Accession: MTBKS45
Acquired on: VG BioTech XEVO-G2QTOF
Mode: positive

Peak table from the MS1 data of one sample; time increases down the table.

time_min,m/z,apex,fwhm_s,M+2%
0.07,158.007,2.8e2,0,-
0.09,143.959,2.7e2,1,-
0.09,186.956,5.6e2,3,-
0.11,171.150,3.0e2,1,-
0.12,135.946,2.8e2,1,-
0.13,176.972,3.0e2,2,-
0.14,128.950,3.0e2,3,-
0.18,113.964,2.9e2,3,-
0.19,158.004,3.2e2,1,-
0.22,158.003,2.9e2,2,-
0.23,128.950,3.1e2,2,-
0.25,182.985,3.4e2,3,-
0.25,158.000,2.8e2,1,-
0.26,186.955,4.0e2,1,-
0.26,128.952,4.5e2,1,-
0.26,130.966,3.6e2,2,-
0.27,143.956,3.0e2,0,-
0.27,186.958,4.2e2,1,-
0.28,186.953,3.7e2,1,-
0.28,176.973,4.0e2,1,-
0.29,186.955,4.8e2,3,-
0.29,159.969,4.6e2,3,-
0.32,158.006,3.3e2,0,-
0.33,176.971,3.4e2,2,-
0.33,182.985,2.7e2,3,-
0.35,143.960,3.3e2,3,-
0.36,113.964,3.2e2,2,-
0.37,159.967,5.8e2,1,-
0.39,186.957,5.8e2,2,-
0.39,182.986,3.5e2,1,-
0.39,159.972,3.6e2,2,-
0.40,135.945,2.7e2,1,-
0.41,130.966,3.5e2,3,-
0.44,186.956,4.5e2,2,-
0.46,135.945,2.9e2,1,-
0.46,128.953,2.9e2,0,-
0.47,176.973,2.7e2,1,-
0.47,143.961,3.5e2,1,-
0.51,130.966,3.3e2,2,-
0.52,113.964,2.8e2,2,-
0.52,186.956,5.5e2,2,-
0.53,113.962,2.9e2,1,-
0.55,159.968,3.8e2,2,-
0.55,130.968,3.2e2,1,-
0.55,163.939,2.7e2,1,-
0.56,128.952,3.5e2,4,-
0.56,158.002,2.8e2,5,-
0.57,113.963,2.8e2,1,-
0.57,186.957,6.0e2,3,-
0.58,182.987,3.2e2,1,-
0.58,130.965,3.0e2,2,-
0.58,117.935,2.7e2,1,-
0.59,159.969,4.7e2,3,-
0.59,130.967,3.1e2,3,-
0.59,143.959,2.8e2,3,-
0.64,182.987,2.6e2,1,-
0.65,176.971,3.6e2,1,-
0.65,135.946,2.7e2,3,-
0.67,159.967,3.8e2,2,-
0.67,130.968,2.9e2,2,-
0.67,186.956,5.6e2,2,-
0.67,113.965,2.9e2,1,-
0.70,187.056,3.1e2,1,-
0.70,167.012,2.6e2,1,-
0.71,129.139,6.1e2,2,-
0.71,231.916,2.8e2,1,-
0.71,158.963,3.8e2,2,-
0.71,105.002,3.0e2,1,-
0.71,268.942,2.8e2,1,-
0.72,130.965,5.4e2,4,-
0.72,169.048,4.6e2,1,-
0.72,641.890,3.1e2,0,-
0.72,146.028,4.4e2,1,-
0.72,413.870,3.1e2,1,-
0.72,203.973,2.9e2,3,-
0.72,149.953,4.6e2,4,-
0.72,540.879,3.1e2,3,-
0.72,410.925,4.7e2,1,-
0.72,313.926,4.1e2,1,-
0.72,263.934,3.9e2,1,-
0.72,265.929,2.6e2,0,-
0.72,200.938,5.8e2,3,-
0.72,199.942,5.7e2,3,-
0.72,218.948,3.4e2,2,-
0.72,427.902,3.0e2,1,-
0.72,270.950,2.9e2,2,-
0.73,269.951,4.0e2,1,-
0.73,153.948,3.5e2,1,-
0.73,243.002,3.3e2,2,-
0.73,556.859,2.8e2,2,-
0.73,654.862,2.8e2,2,-
0.73,442.878,6.1e2,3,-
0.73,384.925,6.0e2,1,-
0.73,263.931,4.5e2,1,-
0.73,640.886,4.4e2,1,-
0.73,270.943,4.4e2,2,-
0.73,226.990,3.3e2,2,-
0.73,134.997,3.0e2,2,-
0.73,541.884,2.8e2,1,-
0.73,639.889,2.7e2,1,-
0.73,330.929,2.6e2,1,-
0.73,218.988,3.9e2,1,-
0.73,542.878,3.0e2,1,-
0.73,640.868,2.9e2,1,-
0.73,151.949,4.2e2,3,-
0.74,382.927,6.2e2,2,-
0.74,383.930,3.9e2,2,-
0.74,400.907,3.3e2,1,-
0.74,638.882,2.9e2,2,-
0.74,428.901,4.4e2,2,-
0.74,105.004,3.7e2,2,-
0.74,240.967,2.7e2,2,-
0.74,132.133,4.8e2,5,-
0.74,413.867,2.6e2,2,-
0.74,414.869,2.6e2,1,-
0.74,328.899,5.4e2,3,-
0.74,296.945,3.3e2,2,-
0.74,257.977,3.0e2,3,-
0.74,170.064,2.7e2,1,-
0.74,428.893,2.7e2,1,-
0.74,217.953,4.4e2,1,-
0.74,265.931,3.4e2,1,-
0.75,640.877,2.9e2,1,-
0.75,146.031,3.6e2,2,-
0.75,263.934,4.3e2,2,-
0.75,410.922,3.2e2,1,-
0.75,382.935,4.0e2,1,-
0.76,270.948,2.6e2,1,-
0.76,115.087,5.0e2,2,-
0.77,105.002,3.3e2,1,-
0.77,129.140,3.4e2,1,-
0.77,147.113,5.0e2,1,-
0.77,115.086,4.1e2,2,-
0.77,130.085,3.4e2,1,-
0.77,201.073,5.2e2,1,-
0.78,129.023,3.4e2,1,-
0.78,352.878,3.1e2,1,-
0.78,350.884,5.4e2,1,-
0.78,518.796,3.0e2,0,-
0.78,130.088,3.8e2,1,-
0.78,238.906,3.2e2,1,-
0.78,322.988,3.8e2,1,-
0.78,323.864,3.1e2,1,-
0.78,534.784,3.0e2,1,-
0.78,420.804,3.9e2,1,-
0.79,338.843,5.6e2,2,-
0.79,656.722,4.0e2,1,-
0.79,422.931,3.1e2,1,-
0.79,176.123,2.6e2,1,-
0.79,125.988,2.6e2,1,-
0.79,406.825,3.7e2,1,-
0.79,223.025,5.0e2,3,-
0.79,710.652,4.0e2,1,-
0.79,164.073,2.7e2,1,-
0.79,504.766,4.1e2,1,-
0.80,544.860,5.2e2,1,-
0.80,462.776,4.2e2,1,-
0.80,658.716,3.2e2,1,-
0.80,908.594,2.8e2,1,-
0.80,740.676,4.0e2,1,-
0.80,378.929,3.8e2,1,-
0.80,390.947,3.4e2,1,-
0.80,490.781,3.1e2,1,-
0.80,742.674,2.7e2,2,-
0.80,656.712,4.1e2,2,-
0.80,1216.422,4.0e2,1,-
0.80,1132.496,3.7e2,1,-
0.81,130.087,2.9e2,1,-
0.81,231.993,2.8e2,1,-
0.81,292.972,6.5e2,2,-
0.81,796.610,6.2e2,1,-
0.81,459.777,5.1e2,1,-
0.81,544.853,4.5e2,1,-
0.81,146.168,3.1e2,1,-
0.81,642.831,2.7e2,2,-
0.81,630.820,4.4e2,1,-
0.81,459.770,4.2e2,2,-
0.81,1174.427,3.2e2,0,-
0.81,1133.475,3.1e2,1,-
0.81,274.878,2.9e2,1,-
0.81,922.579,2.8e2,1,-
0.81,1131.462,2.6e2,2,-
0.81,231.988,3.6e2,2,-
0.81,798.607,3.0e2,1,-
0.81,1214.425,2.8e2,2,-
0.81,630.686,2.6e2,1,-
0.81,1046.498,4.4e2,1,-
0.81,966.544,4.1e2,1,-
0.81,921.558,3.9e2,1,-
0.81,882.573,3.7e2,1,-
0.81,1004.523,3.5e2,1,-
0.81,1089.471,3.5e2,1,-
0.82,1174.465,4.3e2,1,-
0.82,1300.394,4.3e2,1,-
0.82,1005.522,4.2e2,1,60
0.82,1090.478,3.9e2,1,43
0.82,210.885,3.1e2,1,-
0.82,526.757,3.1e2,1,-
0.82,1089.504,3.1e2,1,-
0.82,1130.461,4.8e2,1,-
0.82,462.765,4.7e2,3,-
0.82,1300.374,3.4e2,1,-
0.82,1384.346,3.4e2,1,-
0.82,1049.482,2.7e2,1,-
0.82,1047.502,6.5e2,1,-
0.82,921.542,4.3e2,1,-
0.82,714.651,4.0e2,1,-
0.82,315.949,3.3e2,1,-
0.82,231.997,3.2e2,1,-
0.82,1468.302,2.7e2,1,-
0.82,376.806,4.5e2,3,-
0.82,462.778,3.5e2,1,-
0.82,965.562,2.9e2,1,-
0.82,1133.452,2.8e2,2,-
0.82,1050.497,3.6e2,1,-
0.82,630.695,3.5e2,1,-
0.82,718.608,3.2e2,1,-
0.82,158.096,5.1e2,1,-
0.82,296.805,3.9e2,1,-
0.82,548.688,3.4e2,1,-
0.82,1005.511,3.4e2,1,-
0.82,879.581,3.2e2,1,-
0.83,634.658,4.0e2,1,-
0.83,550.697,5.3e2,1,-
0.83,716.616,5.1e2,2,-
0.83,754.797,4.7e2,1,-
0.83,718.629,4.1e2,1,-
0.83,628.783,3.9e2,1,-
0.83,838.772,3.3e2,1,-
0.83,517.808,5.9e2,1,-
0.83,670.852,4.6e2,1,-
0.83,754.578,2.8e2,1,-
0.83,601.767,6.5e2,1,-
0.83,466.727,5.7e2,1,-
0.83,477.987,3.1e2,1,-
0.83,547.049,3.1e2,1,-
0.83,382.768,2.7e2,1,-
0.83,508.876,2.7e2,2,-
0.84,464.730,4.9e2,1,-
0.84,418.730,5.0e2,1,-
0.84,231.990,4.8e2,2,-
0.84,532.698,3.8e2,1,-
0.84,603.766,3.5e2,1,-
0.84,294.934,3.5e2,1,-
0.84,394.031,4.9e2,1,-
0.84,254.035,3.1e2,1,-
0.84,433.840,2.7e2,1,-
0.84,247.912,4.1e2,1,-
0.84,642.794,3.8e2,1,-
0.84,151.951,2.8e2,1,-
0.84,560.839,2.7e2,1,-
0.84,280.817,4.9e2,1,-
0.84,394.038,3.5e2,1,-
0.84,331.876,2.9e2,1,-
0.85,421.038,5.9e2,1,-
0.85,157.109,5.4e2,2,-
0.85,392.908,3.2e2,1,-
0.85,282.818,2.8e2,1,-
0.85,207.207,5.5e2,1,-
0.85,365.986,4.2e2,1,-
0.85,324.960,3.7e2,1,-
0.85,408.921,2.9e2,1,-
0.85,351.976,4.0e2,1,-
0.85,382.864,3.7e2,1,-
0.85,247.914,4.2e2,1,-
0.85,195.066,3.8e2,1,-
0.85,112.896,3.9e2,2,-
0.85,286.785,3.6e2,1,-
0.85,480.842,2.8e2,1,-
0.86,396.876,6.4e2,1,-
0.86,105.112,4.5e2,1,-
0.86,383.849,3.3e2,1,-
0.86,298.920,2.8e2,1,-
0.86,348.783,5.3e2,1,-
0.86,312.827,4.4e2,3,-
0.86,358.921,4.0e2,2,-
0.86,171.017,4.6e2,2,-
0.86,134.046,4.2e2,1,-
0.86,156.077,3.5e2,2,-
0.87,186.033,4.7e2,1,-
0.87,348.780,4.6e2,1,-
0.87,313.804,4.0e2,1,-
0.87,582.694,3.2e2,1,-
0.87,249.038,4.2e2,2,-
0.87,484.715,3.2e2,2,-
0.87,448.756,3.0e2,2,-
0.87,176.898,2.6e2,1,-
0.87,320.967,4.1e2,1,-
0.87,176.891,3.8e2,1,-
0.87,120.066,2.9e2,2,-
0.87,189.135,6.3e2,2,-
0.87,411.779,6.0e2,1,-
0.87,550.684,3.5e2,1,-
0.87,292.818,2.7e2,1,-
0.87,547.711,2.7e2,0,-
0.87,168.008,3.6e2,1,-
0.87,381.080,3.6e2,2,-
0.88,275.846,6.2e2,1,-
0.88,134.044,3.9e2,1,-
0.88,209.960,2.8e2,1,-
0.88,376.801,2.7e2,1,-
0.88,139.915,5.2e2,3,-
0.88,176.895,4.1e2,1,-
0.88,449.730,3.3e2,2,-
0.88,275.850,4.1e2,2,-
0.88,240.867,3.8e2,2,-
0.89,247.058,3.9e2,1,-
0.89,381.076,4.2e2,2,-
0.89,134.053,3.5e2,1,-
0.89,214.060,6.4e2,1,-
0.89,348.776,3.6e2,1,-
0.90,446.767,2.6e2,1,-
0.90,265.110,5.8e2,1,-
0.90,122.070,2.7e2,1,-
0.91,176.104,5.0e2,2,-
0.92,249.039,4.7e2,1,-
0.92,213.074,4.6e2,1,-
0.92,159.051,3.1e2,1,-
0.92,176.105,3.1e2,2,-
0.93,353.087,5.2e2,1,-
0.93,369.951,3.9e2,1,-
0.93,177.063,3.4e2,2,-
0.93,407.905,5.3e2,1,-
0.93,148.079,2.8e2,2,-
0.94,176.112,3.4e2,1,-
0.94,565.003,6.0e2,1,-
0.94,133.061,5.5e2,1,-
0.94,273.976,2.8e2,1,-
0.94,191.104,5.0e2,2,-
0.94,430.074,4.7e2,1,-
0.94,662.092,5.3e2,1,-
0.94,431.070,5.2e2,1,-
0.94,819.207,4.3e2,1,-
0.95,586.171,3.5e2,1,-
0.95,176.102,4.9e2,1,-
0.95,394.124,3.5e2,2,-
0.95,203.151,5.3e2,2,-
0.95,328.119,4.3e2,3,-
0.95,344.115,2.6e2,0,-
0.95,372.119,4.0e2,3,-
0.95,386.164,2.9e2,1,-
0.95,323.078,2.8e2,1,-
0.95,671.077,4.3e2,1,-
0.95,299.117,3.2e2,1,-
0.96,323.070,3.9e2,1,-
0.96,177.061,3.3e2,1,-
0.96,539.139,5.5e2,2,-
0.96,330.118,2.8e2,1,-
0.96,671.064,4.5e2,2,-
0.96,473.167,3.8e2,0,-
0.97,118.033,5.8e2,1,-
0.97,246.064,3.2e2,1,-
0.97,238.042,2.8e2,1,-
0.97,124.039,4.7e2,3,-
0.97,612.162,4.7e2,2,-
0.97,348.075,4.4e2,1,-
0.97,584.126,4.0e2,1,-
0.97,145.050,3.8e2,1,-
0.97,504.175,3.1e2,1,-
0.97,250.017,5.7e2,1,-
0.97,478.008,5.0e2,2,-
0.97,130.033,2.9e2,1,-
0.97,176.104,2.6e2,1,-
0.97,382.038,6.4e2,1,-
0.97,327.122,5.5e2,2,-
0.97,370.165,3.7e2,2,-
0.97,143.032,2.7e2,1,-
0.98,664.120,4.5e2,2,-
0.98,129.018,3.9e2,3,-
0.98,325.116,3.6e2,1,-
0.98,330.124,3.1e2,1,-
0.98,235.021,6.1e2,1,-
0.98,325.077,5.0e2,2,-
0.98,473.158,3.7e2,1,-
0.98,203.154,3.2e2,2,-
0.98,461.998,3.2e2,1,-
0.98,377.054,2.9e2,1,-
0.98,392.132,6.2e2,1,-
0.98,276.002,4.0e2,1,-
0.98,543.133,2.7e2,2,-
0.98,128.052,4.6e2,2,-
0.98,504.168,3.8e2,1,-
0.98,554.152,2.8e2,1,-
0.98,348.070,3.8e2,1,-
0.98,477.012,3.5e2,2,-
0.98,244.090,2.9e2,1,-
0.98,238.042,2.9e2,1,-
0.99,633.107,5.1e2,1,-
0.99,115.039,3.5e2,2,-
0.99,235.027,3.5e2,1,-
0.99,233.998,3.2e2,1,-
0.99,429.072,3.0e2,1,-
0.99,265.114,2.9e2,3,-
0.99,131.031,3.5e2,1,-
0.99,313.137,6.5e2,1,-
0.99,612.175,3.7e2,1,-
0.99,174.075,2.7e2,2,-
0.99,383.072,3.7e2,1,-
0.99,169.038,3.2e2,1,-
1.00,325.081,3.3e2,1,-
